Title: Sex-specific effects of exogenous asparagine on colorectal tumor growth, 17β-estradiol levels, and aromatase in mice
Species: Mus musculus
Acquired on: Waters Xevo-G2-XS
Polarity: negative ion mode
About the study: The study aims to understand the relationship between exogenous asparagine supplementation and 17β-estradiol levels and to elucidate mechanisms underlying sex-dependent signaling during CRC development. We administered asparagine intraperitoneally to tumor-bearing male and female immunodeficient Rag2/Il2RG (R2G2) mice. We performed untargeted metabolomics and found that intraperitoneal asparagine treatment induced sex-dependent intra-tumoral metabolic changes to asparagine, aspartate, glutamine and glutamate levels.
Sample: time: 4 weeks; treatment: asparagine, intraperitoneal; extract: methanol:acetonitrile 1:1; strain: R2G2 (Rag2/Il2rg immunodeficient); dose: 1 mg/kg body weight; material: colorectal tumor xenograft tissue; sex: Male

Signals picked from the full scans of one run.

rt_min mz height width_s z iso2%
6.48 343.076 1.4e3 3 1 -
6.48 255.229 1.2e3 5 - -
6.49 115.002 1.9e3 5 - -
6.49 337.061 5.3e3 7 - -
6.50 315.079 6.7e3 7 1 -
6.50 88.039 2.4e3 4 - -
6.50 343.072 1.6e3 5 1 -
6.50 353.032 1.2e3 7 - -
6.50 365.055 1.1e3 4 - -
6.50 102.054 6.6e3 7 1 -
6.50 168.025 3.8e3 7 1 -
6.50 129.018 2.3e3 7 - -
6.50 112.039 8.2e2 4 - -
6.52 293.096 1.9e3 7 - -
6.52 338.063 8.0e2 7 - -
6.53 359.044 5.9e3 8 1 -
6.53 719.092 9.4e2 5 1 -
6.53 544.048 8.3e2 7 1 -
6.54 528.078 2.3e3 8 - -
6.54 550.060 1.7e3 8 1 -
6.54 375.017 1.5e3 8 - -
6.54 506.097 1.0e3 7 - -
6.54 544.054 8.3e2 5 - -
6.54 697.110 7.8e2 7 1 -
6.54 741.073 7.4e2 6 1 -
6.55 784.147 1.7e3 3 - -
6.55 566.034 7.5e2 9 - -
6.55 719.096 1.1e3 3 - -
6.57 255.229 1.1e3 7 - -
6.59 633.084 6.4e3 4 1 7
6.60 316.039 2.5e3 4 2 -
6.60 655.064 1.4e3 4 1 12
6.62 323.045 9.3e2 6 - -
6.63 301.062 1.6e3 6 - -
6.63 345.025 1.5e3 6 - -
6.65 287.049 9.5e2 3 - -
6.65 306.074 9.0e2 23 - -
6.67 156.010 8.5e2 46 - -
6.67 316.528 7.5e2 5 2 -
6.68 346.052 1.0e3 5 - -
6.69 634.069 2.2e3 4 - -
6.69 116.005 9.6e2 13 - -
6.72 610.057 2.9e3 5 1 10
6.72 304.526 9.0e2 5 - -
6.73 632.040 8.5e2 5 - -
6.75 373.144 7.4e2 3 - -
6.77 78.958 9.1e2 13 - -
6.81 210.999 8.7e2 6 - -
6.83 323.027 4.6e3 5 1 25
6.83 248.974 2.4e3 2 - -
6.83 672.044 1.8e3 4 1 -
6.83 324.527 3.3e3 4 2 -
6.83 538.035 1.2e3 4 1 -
6.84 650.061 6.3e3 4 1 6
6.85 386.031 9.2e2 5 - -
6.95 154.948 1.0e3 2 - -
6.96 495.083 7.7e2 9 - -
6.97 194.904 1.8e3 13 - -
6.97 304.034 8.6e2 4 - -
6.99 154.061 1.3e3 17 - -
6.99 255.232 1.0e3 14 - -
6.99 609.075 1.0e3 5 - -
7.03 172.956 1.8e3 8 - -
7.03 429.056 2.7e3 4 1 -
7.04 154.945 1.5e3 12 - -
7.06 173.007 3.0e3 3 - -
7.06 129.018 4.6e3 4 1 -
7.06 476.549 7.9e2 5 - -
7.06 85.028 7.8e2 5 - -
7.07 111.007 8.0e2 5 - -
7.08 255.229 9.1e2 3 - -
7.08 168.988 8.3e2 3 - -
7.08 135.028 7.7e2 12 - -
7.08 649.079 3.5e3 4 1 10
7.09 324.035 2.9e3 4 2 -
7.09 266.957 1.0e3 5 - -
7.09 216.909 1.5e3 3 - -
7.09 156.925 8.7e2 4 - -
7.10 174.936 6.2e3 4 - -
7.10 252.912 1.7e3 4 1 -
7.10 196.922 1.4e3 3 - -
7.10 216.906 1.5e3 4 - -
7.12 726.020 1.6e3 4 1 -
7.12 661.089 8.7e2 3 1 36
7.13 563.121 5.8e3 6 1 15
7.13 236.943 7.8e2 3 - -
7.14 748.001 1.1e3 4 1 -
7.14 963.113 9.2e2 2 - -
7.15 628.054 2.8e3 4 1 9
7.15 302.533 1.4e3 3 2 -
7.15 963.122 1.2e3 4 1 -
7.16 481.056 5.7e3 4 2 -
7.16 322.042 5.3e3 5 - -
7.17 138.979 8.3e2 10 - -
7.18 158.924 1.2e3 4 - -
7.18 210.999 1.0e3 6 - -
7.19 459.029 2.4e3 4 - -
7.19 323.028 1.6e3 6 1 14
7.19 328.935 1.2e3 6 - -
7.19 306.986 9.4e2 6 - -
7.20 260.873 1.6e3 5 - -
7.20 270.966 1.4e3 6 - -
7.21 535.035 7.9e2 4 - -
7.21 650.067 8.1e2 5 - -
7.22 273.036 7.6e2 2 - -
7.22 313.042 7.4e2 4 - -
7.24 547.121 1.9e3 4 1 -
7.25 428.025 4.2e3 4 1 -
7.25 487.098 3.4e3 4 1 5
7.25 533.105 1.0e3 4 - -
7.25 341.107 9.1e2 6 - -
7.26 503.161 3.3e3 8 - -
7.26 497.101 2.1e3 5 - -
7.26 549.165 1.1e3 8 1 -
7.26 618.083 1.1e3 4 - -
7.26 398.021 1.0e3 6 - -
7.26 470.045 2.2e3 4 - -
7.26 585.077 1.4e3 4 1 -
7.26 383.118 1.0e3 8 - -
7.26 602.138 8.0e2 6 - -
7.27 254.912 7.4e2 5 - -
7.27 326.985 1.8e3 7 - -
7.28 940.091 8.2e2 3 1 -
7.28 469.544 6.3e3 4 - -
7.28 601.136 3.8e3 5 - -
7.28 613.139 2.1e3 4 1 -
7.28 563.180 1.4e3 4 1 -
7.29 496.063 7.9e2 6 2 -
7.29 434.844 1.2e3 10 - -
7.30 480.565 3.4e3 4 2 -
7.31 480.561 3.5e3 2 2 -
7.31 236.899 1.8e3 7 - -
7.31 962.137 9.3e2 3 1 -
7.33 325.035 8.5e2 4 - -
7.35 273.036 1.2e3 7 - -
7.35 566.049 5.7e3 3 1 -
7.35 469.086 1.2e3 5 - -
7.36 390.899 7.8e2 9 - -
7.37 168.989 2.3e3 6 - -
7.37 285.072 1.1e3 5 - -
7.37 96.968 3.4e3 18 - -
7.38 196.893 1.5e3 12 - -
7.38 229.012 2.6e3 2 - -
7.38 303.080 1.7e3 5 - -
7.39 266.964 1.1e3 7 - -
7.39 414.844 8.8e2 9 - -
7.39 176.934 2.9e3 13 - -
7.39 458.028 1.5e3 4 2 -
7.39 568.121 9.4e2 5 - -
7.40 194.944 2.8e3 12 - -
7.40 481.057 1.2e3 5 1 -
7.40 334.877 1.1e3 10 - -
7.40 255.229 9.2e2 15 - -
7.40 314.903 7.4e2 12 - -
7.40 178.882 1.1e3 10 1 -
7.41 567.125 1.8e3 2 - -
7.41 292.922 1.8e3 11 - -
7.41 254.912 8.6e2 5 - -
7.42 255.232 8.8e2 5 - -
7.44 271.057 7.6e2 3 - -
7.44 939.104 1.1e3 5 1 -
7.44 271.054 7.7e2 2 - -
7.45 469.051 4.4e3 5 2 -
7.46 652.081 9.5e2 4 1 -
7.49 78.958 5.4e3 22 - -
7.49 281.028 7.2e2 3 - -
7.50 248.971 2.3e3 4 - -
7.50 237.988 1.2e3 9 - -
7.51 629.131 9.2e2 4 1 -
7.52 354.058 3.1e3 5 - -
7.53 490.055 1.2e3 5 - -
7.54 384.982 1.5e3 5 - -
7.54 469.543 1.0e3 5 - -
7.54 336.014 1.4e3 5 1 -
7.55 580.059 8.1e2 5 - -
7.56 236.902 1.1e3 4 - -
7.57 255.232 7.7e2 2 - -
7.58 184.984 1.4e3 13 - -
7.59 457.535 2.0e3 5 1 -
7.59 166.973 2.7e3 5 - -
7.60 468.558 3.0e3 6 2 -
7.60 322.955 1.0e3 4 - -
7.60 310.954 9.6e2 3 - -
7.61 154.973 5.5e3 5 - -
7.61 255.229 8.8e2 11 - -
7.61 289.030 5.3e3 5 1 -
7.61 252.951 7.3e2 3 - -
7.62 236.899 1.1e3 7 - -
7.62 209.028 8.5e2 27 - -
7.63 259.021 5.0e3 6 - -
7.63 289.034 4.9e3 2 - -
7.63 275.087 1.1e3 6 - -
7.65 606.069 8.2e2 15 - -
7.66 261.068 9.3e2 4 - -
7.66 174.945 8.8e2 18 - -
7.68 488.561 3.6e3 6 - -
7.69 338.063 8.4e2 5 - -
7.70 165.038 2.3e3 29 - -
7.70 477.539 2.8e3 4 1 -
7.70 196.973 9.5e2 4 - -
